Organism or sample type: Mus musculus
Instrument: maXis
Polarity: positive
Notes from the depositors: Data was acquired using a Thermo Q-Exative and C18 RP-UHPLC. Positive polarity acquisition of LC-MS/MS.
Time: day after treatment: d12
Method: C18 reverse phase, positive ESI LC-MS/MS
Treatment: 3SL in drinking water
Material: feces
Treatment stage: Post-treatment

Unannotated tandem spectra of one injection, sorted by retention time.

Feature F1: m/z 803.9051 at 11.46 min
# faint (up to 10%)
755.8768,409.2727,526.8544,725.7490,633.4481,797.0740,446.2964,223.8461,468.3174,489.3335,444.6709,755.5432,707.5047,505.3467,754.8859,99.0846
# moderate (10 to 50%)
725.8539
# intense (over 50%)
803.9059

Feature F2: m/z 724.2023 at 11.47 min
# moderate (10 to 50%)
505.3535,525.3656,448.3121,496.8472,175.1405,679.4843,313.2032,438.3042,117.0941,680.4831
# intense (over 50%)
467.3218,496.3472,447.3100,409.2841,467.8237,409.7840,563.3934,389.2614

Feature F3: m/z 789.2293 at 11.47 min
# faint (up to 10%)
740.5286,741.1993,380.2545,467.3258,504.3530,725.5144,583.4320,784.8870,417.2755,137.1153,475.3226,431.3580,281.1924,620.9280,621.4313
# moderate (10 to 50%)
740.8657,740.1998
# intense (over 50%)
789.2274

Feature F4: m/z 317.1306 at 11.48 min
# faint (up to 10%)
192.1669,243.0637
# moderate (10 to 50%)
315.1910,233.8636,98.9819,135.0837,133.9331,184.9874,178.9749,278.1504,230.2507,133.9838,157.0226,238.1269,269.1986,260.2201,313.8277
# intense (over 50%)
317.1280

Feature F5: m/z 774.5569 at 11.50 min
# faint (up to 10%)
496.3406,727.1990,569.4078,737.5373,482.3256,656.4745,419.2726,772.9297,87.0522,348.4071,453.3124,453.8067
# moderate (10 to 50%)
726.1884,725.5189,726.5250,726.8622
# intense (over 50%)
774.5544,725.8594

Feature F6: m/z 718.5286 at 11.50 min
# moderate (10 to 50%)
467.8276,389.2625,447.3044,380.2549,438.8040,351.2310,175.1420,525.8712,496.8536,117.0954,467.3246,612.4316,703.7253,273.1938
# intense (over 50%)
409.2787,525.3677,438.3026,186.1311

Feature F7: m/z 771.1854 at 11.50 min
# faint (up to 10%)
554.3873,727.5496,725.6240,727.1988,634.9523,525.3785,531.3676,477.3208,710.4905,197.1180
# moderate (10 to 50%)
726.5265,726.8585,424.7901,255.1655,395.7695
# intense (over 50%)
725.8558,725.5186,726.1864

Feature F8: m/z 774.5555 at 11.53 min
# faint (up to 10%)
726.8567,438.2992,726.0103,755.2025,351.2290,366.2425,599.4108,727.1985,725.1287,657.4803,772.2903,771.5593,419.2776
# moderate (10 to 50%)
726.1899,725.8522,726.5170,725.5159
# intense (over 50%)
774.5551

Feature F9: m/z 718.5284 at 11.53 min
# moderate (10 to 50%)
351.2383,438.8005,679.4785,467.8293,351.7363,505.3472,641.4436,554.3911,525.3742,381.2643,400.7751
# intense (over 50%)
438.3028,409.2823,389.2645,467.3235,496.3445,380.2548,583.4047

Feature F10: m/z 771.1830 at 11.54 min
# faint (up to 10%)
706.1696,419.2798,438.3035,424.2859,351.2346,769.5458,482.3253,568.3987,688.4002,721.1274,381.7644
# moderate (10 to 50%)
726.5217,727.1931,726.8622,453.8115
# intense (over 50%)
725.8556,726.1880,725.5213

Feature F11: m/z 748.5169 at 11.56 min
# faint (up to 10%)
714.7612,727.1705,726.3409,725.2327,726.0377,745.8573,706.5083,706.3902,727.5203,411.1898
# moderate (10 to 50%)
726.5220,744.8570,745.2001,726.8513,745.5374
# intense (over 50%)
725.5181,726.1867,725.8536

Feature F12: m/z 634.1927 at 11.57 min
# moderate (10 to 50%)
158.9709,481.3151,475.3108,496.2716,263.0154,90.9838,453.3153,470.3309,554.4047,489.3375,432.2753,446.3120,631.4735,115.0804,406.1782,417.2346,490.3240
# intense (over 50%)
634.1967

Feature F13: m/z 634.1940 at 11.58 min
# moderate (10 to 50%)
226.9548,491.3299,99.0927,151.0876,165.1159,518.9479,402.7722,335.2378,146.9197,621.4458,453.3373,490.3188,163.0120,359.2319,400.2864,435.3019,90.9829
# intense (over 50%)
634.1954

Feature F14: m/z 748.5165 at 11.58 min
# faint (up to 10%)
726.8533,745.8688,744.8652,706.1744,725.2939,562.4196,547.3781,725.3314,725.7919,699.3967,321.1744
# moderate (10 to 50%)
726.5197,745.5336,746.1860,745.1961
# intense (over 50%)
725.5164,726.1865,725.8499

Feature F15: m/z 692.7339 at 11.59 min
# moderate (10 to 50%)
656.4674,599.4176,363.2371,490.3317,179.1213,388.2589,598.4275,655.9513,677.9657,663.1142,691.1564,337.2172,562.7214,554.3490,682.5337,216.1828,468.3287
# intense (over 50%)
692.7302

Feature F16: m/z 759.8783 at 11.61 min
# faint (up to 10%)
460.3137,186.1336,740.8633,433.2886,706.8245,549.3802,380.2600,723.5076,577.3976,740.5209,489.3436,99.0859,725.7709,726.2530,409.2806,730.4539,402.7644
# intense (over 50%)
759.8780

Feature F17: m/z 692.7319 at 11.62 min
# moderate (10 to 50%)
467.3184,547.3831,572.3737,526.3700,677.1381,431.2757,417.2822,549.3616,655.9462,688.6555,636.4202,537.3503,407.2653,418.2672,540.3684,666.8159,395.2551
# intense (over 50%)
692.7329

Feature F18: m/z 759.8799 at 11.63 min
# faint (up to 10%)
496.3441,576.3968,344.7361,266.1777,505.3515,525.8768,380.2595,724.8356,740.1983,489.8350,547.8785,255.1690,754.8777,373.2477,518.3649,332.2352,322.2665
# intense (over 50%)
759.8801

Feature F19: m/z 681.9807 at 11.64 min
# moderate (10 to 50%)
395.2521,439.2941,490.3347,343.2281,680.4806,424.2800,504.8353,656.4623,655.3524,677.0516,311.1893,484.9962,569.3753,381.2360,443.1568,577.2700,527.8644
# intense (over 50%)
681.9750

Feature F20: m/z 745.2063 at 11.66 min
# faint (up to 10%)
467.8313,703.4847,496.3463,157.1303,496.8469,741.5141,729.0247,447.3094,622.4456,725.9821,725.7471,555.3951,743.5977
# moderate (10 to 50%)
725.8568,725.5182,726.1887,726.5165
# intense (over 50%)
745.2026

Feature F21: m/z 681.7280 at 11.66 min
# faint (up to 10%)
345.2274,495.3374,644.9593,678.4804,532.3679,307.1835,342.2346,447.3098,375.0480,161.1226
# moderate (10 to 50%)
678.2203,490.3437,569.3828,576.9025,667.9732,679.4552,343.2254
# intense (over 50%)
681.7307

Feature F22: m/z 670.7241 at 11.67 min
# moderate (10 to 50%)
511.3556,613.4280,667.4239,591.4194,345.1942,635.9205,633.9368,475.3207,504.8445,483.6577,446.1837,668.4321,395.2680,656.4791,570.3984,482.8286,597.4135
# intense (over 50%)
670.7156

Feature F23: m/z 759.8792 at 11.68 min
# faint (up to 10%)
402.2695,547.3782,460.3173,496.3456,117.0951,518.3526,489.3428,467.3211,554.8912,718.7432,741.5370,448.3044,438.3085,409.7832,380.2556,605.4297,612.4293
# intense (over 50%)
759.8787

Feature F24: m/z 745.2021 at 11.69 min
# faint (up to 10%)
726.1849,726.5196,438.8021,692.4848,215.1538,175.1410,351.7320,554.8914,322.2050,409.2745,467.3253,447.3091,495.3263,725.9343,555.4098
# moderate (10 to 50%)
725.8569,725.5186
# intense (over 50%)
745.2031

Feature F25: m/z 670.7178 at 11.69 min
# moderate (10 to 50%)
668.4267,667.7145,664.4660,424.2805,668.2193,598.9190,667.4315,389.2560,416.9428,432.2712,667.2163,411.9648,531.7841,560.3943,656.4711,597.9804,667.9636
# intense (over 50%)
670.7229

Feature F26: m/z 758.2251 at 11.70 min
# moderate (10 to 50%)
621.4340,389.2749,351.2356,438.2966,496.8437,665.4637
# intense (over 50%)
117.0983,409.2729,380.2516,460.3139,390.2699,505.3610,460.8105,525.3707,737.5240,467.8278,518.3608,605.4167

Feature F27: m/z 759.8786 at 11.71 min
# faint (up to 10%)
380.2607,467.3217,117.0968,438.2964,389.2692,518.3538,547.3732,431.2943,335.2382,583.4113,371.2538,489.3337,460.3221,496.3433,431.7944,447.3129,402.2765
# intense (over 50%)
759.8784

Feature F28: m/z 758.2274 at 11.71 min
# intense (over 50%)
447.3026,438.3065,351.2356,489.8383,723.5095,375.2423,186.1273,306.2018,496.3409,380.2602,117.0964,718.7526,467.3274,409.2780,489.3487,402.2702,612.4546,409.7748

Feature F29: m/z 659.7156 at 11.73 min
# moderate (10 to 50%)
591.9117,153.0303,606.4158,394.2531,143.0897,656.6956,547.3648,512.0067,609.8082,425.9461,526.3513,584.4224,157.1250,215.1437,330.2049,642.4733,276.1617
# intense (over 50%)
659.7124

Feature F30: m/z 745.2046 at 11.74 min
# faint (up to 10%)
725.5237,505.3501,621.4386,467.3227,554.3944,409.2817,496.3503,389.2655,563.3950,496.8435,679.4727,273.1957,737.5265,380.2558,726.2004,186.1315,438.3002
# intense (over 50%)
745.2034

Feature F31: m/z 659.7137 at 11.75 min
# moderate (10 to 50%)
362.2419,481.4081,454.9901,410.2643,649.9379,591.4049,177.1343,497.3320,599.4941,540.8792,623.5079,642.3428,584.9371,409.1778,439.7891,620.3943,623.9299
# intense (over 50%)
659.7154

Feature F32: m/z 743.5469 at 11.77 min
# moderate (10 to 50%)
389.2612,467.8257,447.3091,526.3651,438.8063,157.1112,458.3276
# intense (over 50%)
409.2783,740.5222,438.3044,496.3459,525.3647,737.5302,583.4094,740.7532,467.3211,351.2347,740.8669

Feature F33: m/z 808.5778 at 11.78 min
# faint (up to 10%)
744.8571,760.5419,446.7948,725.8444,273.1791,744.1906,781.5643,743.4749,267.1992,774.5496,266.1863,330.7064,745.5364
# moderate (10 to 50%)
759.8730,760.2106,759.5443,233.1797
# intense (over 50%)
808.5758

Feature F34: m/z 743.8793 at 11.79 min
# moderate (10 to 50%)
737.5280,351.2324,447.3033,389.2613,554.3870,525.3594,380.2533,505.3484,186.1286,496.3398,409.2747,215.1520,233.1784
# intense (over 50%)
438.2988,467.8257,467.3210,438.7991,525.8723

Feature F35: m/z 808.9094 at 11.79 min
# faint (up to 10%)
220.9754,533.8625,761.2006,389.2581,497.3509,678.6096,798.6779,533.3611,743.5104,417.7773
# moderate (10 to 50%)
760.2084,759.8754,760.5432,759.5292,760.8739,745.2003,591.9084
# intense (over 50%)
808.9086

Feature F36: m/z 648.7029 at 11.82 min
# moderate (10 to 50%)
174.0854,417.2701,275.0218,151.0852,453.8037,364.9543,338.1257,240.9106,293.1913,343.2293,634.1880,483.9964,581.1467,255.1675,613.9116,627.4274,334.1891
# intense (over 50%)
648.7033

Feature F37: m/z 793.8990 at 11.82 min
# faint (up to 10%)
453.3123,792.3963,497.3612,626.9146,746.5451,789.8827,512.3553,685.5367,712.1860
# moderate (10 to 50%)
745.8583,744.8593,482.3335,746.2019,438.8098,746.9305
# intense (over 50%)
793.9017,745.2001,745.5319

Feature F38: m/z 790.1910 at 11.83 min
# faint (up to 10%)
745.3172,746.5313,482.3344,175.1388,419.7998,788.5535,83.0958,541.8679,525.3621,788.0297,745.4011
# moderate (10 to 50%)
745.8662,746.2023,627.4374,746.8666
# intense (over 50%)
745.2006,744.8643,745.5322

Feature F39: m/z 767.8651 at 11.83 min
# faint (up to 10%)
560.3781,746.8632,89.0635,751.2834,744.2056
# moderate (10 to 50%)
746.1999,745.8679,743.9507,684.7197,764.8746,725.4947,744.7733,489.3461,716.2503,745.3185
# intense (over 50%)
745.1973,744.8645,745.5313

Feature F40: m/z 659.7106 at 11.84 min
# faint (up to 10%)
148.9916,621.4528,158.9788,518.3578,221.0100,322.7093,380.7731,315.2018,421.2962,345.2207,652.7355,117.0957,151.0906,453.8183,470.3106,483.6504
# moderate (10 to 50%)
482.3266
# intense (over 50%)
659.7089

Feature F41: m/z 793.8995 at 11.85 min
# faint (up to 10%)
746.2040,496.3358,117.0936,525.3698,157.1293,746.8708,746.5429,662.3754,519.3586,621.4317,526.3728,709.4990,754.7697
# moderate (10 to 50%)
745.1968,745.5328,745.8738,744.8724
# intense (over 50%)
793.9016

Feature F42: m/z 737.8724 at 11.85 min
# moderate (10 to 50%)
117.0953,505.3529,380.2556,313.2095,525.8623,409.2799,583.4134,679.4786,331.2115,186.1300,718.2493
# intense (over 50%)
438.3007,447.3049,467.3211,554.3890,438.8060,496.8474,389.2662

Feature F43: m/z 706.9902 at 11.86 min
# intense (over 50%)
703.4879,704.5829,431.9433,659.4581,704.2241,407.9262,470.3429,692.7389,670.7100,403.2615,364.2408,387.9053,670.9604,432.7866,230.9970,353.2051,446.8111,517.3625

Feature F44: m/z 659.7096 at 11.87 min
# faint (up to 10%)
512.8301,393.2561,623.6732,512.3326,621.1884,461.4687,548.3766,426.9334,460.3063,525.3576,541.8602,606.3662,570.8788,584.7320,352.7304
# moderate (10 to 50%)
469.3256,554.8964
# intense (over 50%)
659.7101

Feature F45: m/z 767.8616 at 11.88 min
# faint (up to 10%)
764.5367,746.1931,763.8858,746.8488,681.4617,746.2647,750.6559,719.9312,766.2271,765.0719,499.2419,765.1964,356.9772
# moderate (10 to 50%)
745.5348,745.8688,158.9688
# intense (over 50%)
745.1999,744.8678

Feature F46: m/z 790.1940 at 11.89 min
# faint (up to 10%)
489.8474,117.0956,482.3154,607.4315,219.1472,289.0192,302.2121
# moderate (10 to 50%)
745.8685,746.2105,496.3558,197.1169,737.5082,482.8167,598.4115,381.7549
# intense (over 50%)
745.2014,744.8636,745.5342

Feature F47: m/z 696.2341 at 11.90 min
# moderate (10 to 50%)
659.7120,221.0092,692.4854,548.8723,366.7337,381.2463,678.7400,681.9601,397.9338,681.4666,681.7214,606.8585,660.2022,144.0824,380.7612,440.9512,682.2188
# intense (over 50%)
696.2360

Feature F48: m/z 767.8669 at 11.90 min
# faint (up to 10%)
342.2249,745.3439,766.2493,764.7806,158.9707,765.7761,729.0279
# moderate (10 to 50%)
764.8778,745.8671,764.5381,764.2115,746.2100,765.1946,745.3019,725.5270
# intense (over 50%)
745.1960,745.5349,744.8620

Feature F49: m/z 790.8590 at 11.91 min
# faint (up to 10%)
453.8104,215.1559,419.2777,453.8431,482.8200,342.2322,395.2560,379.2537,437.2853,718.6997
# moderate (10 to 50%)
745.8701,746.1924,266.1826,540.3619,628.4436
# intense (over 50%)
745.2021,745.5331,744.8605

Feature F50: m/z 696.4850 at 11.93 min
# faint (up to 10%)
483.3040,377.2332,449.2928
# moderate (10 to 50%)
446.3018,511.3604,475.8334,692.9872,694.5308,506.6778,490.3220,460.3200,692.1985,122.0670,171.1051,677.2326,693.4753,374.2318
# intense (over 50%)
696.4875

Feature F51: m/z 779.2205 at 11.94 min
# faint (up to 10%)
373.2422,759.8672,437.2056,223.8274,740.2559,725.5205,389.2721,584.4043,380.2479,431.2857,657.8893,255.0749,373.2952,777.0545,755.5438
# moderate (10 to 50%)
759.5515,467.8200
# intense (over 50%)
779.2224

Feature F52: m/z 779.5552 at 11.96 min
# faint (up to 10%)
641.4497,433.2838,679.4724,706.9716,760.5605,759.5247,115.0774,273.2135,567.3809,335.7181,101.0727,389.2944,402.2624,599.3813,584.4265
# moderate (10 to 50%)
438.2957,759.8729
# intense (over 50%)
779.5538

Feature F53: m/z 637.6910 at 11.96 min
# moderate (10 to 50%)
297.1552,251.0357,622.4297,496.3786,612.9090,342.7310,526.8672,350.8086,482.4200,437.0379,331.1779,615.1356,277.1775,606.9388,179.1171,623.1839,162.9996
# intense (over 50%)
637.6942

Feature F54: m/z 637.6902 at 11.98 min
# moderate (10 to 50%)
633.4224,634.4234,583.3946,459.2934,511.3489,505.3436,612.9221,402.2596,409.2851,361.2202,365.7342,635.4052,191.8591,493.6792,117.0937,613.9364,246.1173
# intense (over 50%)
637.6866

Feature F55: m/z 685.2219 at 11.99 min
# moderate (10 to 50%)
315.1897,343.2236,381.2434,374.7578,681.9607,439.9466,517.3176,649.9650,670.4425,681.2439,363.2330,648.9489,505.3287,433.7762,683.0197,311.1219,344.2387
# intense (over 50%)
685.2234

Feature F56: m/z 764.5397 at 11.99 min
# faint (up to 10%)
260.1884,583.9011,305.8704,729.4810
# moderate (10 to 50%)
745.1896,744.8510,380.2542,745.5287,583.4202,496.3400,760.8751,438.2989,389.2659,496.8469,729.7526,525.8653,351.7354
# intense (over 50%)
764.5377

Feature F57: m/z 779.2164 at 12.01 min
# faint (up to 10%)
117.0968,489.8242,525.3738,680.4676,431.2991,518.3601,403.2780,375.2434,775.7867,496.3422,460.3160,728.2380,768.3295,774.3034,659.6909,776.0746,438.7876
# intense (over 50%)
779.2139

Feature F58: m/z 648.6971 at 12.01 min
# faint (up to 10%)
565.0654,458.3184,572.7707,583.4009,374.2395,403.2653,554.3749,502.9980,645.4612,281.0656,515.0722,235.0204,469.9936
# moderate (10 to 50%)
328.2323,635.4345,577.3839,531.8552
# intense (over 50%)
648.6954

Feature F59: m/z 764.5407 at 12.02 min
# faint (up to 10%)
505.3434,496.3410,733.4888,641.9407,583.4119,761.5368,745.8677,477.3402,738.9422,447.3044,538.6992,590.8673,115.0764,732.5469
# moderate (10 to 50%)
745.5337,745.1793,744.8627
# intense (over 50%)
764.5405

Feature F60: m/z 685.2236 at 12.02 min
# faint (up to 10%)
624.0750,664.6332,648.6978,241.1183,346.8640,468.3057,533.3467,163.0030,365.2359,490.3273,677.5950,373.2442,410.2786,474.6731,651.8661
# moderate (10 to 50%)
343.2214,649.7108
# intense (over 50%)
685.2245
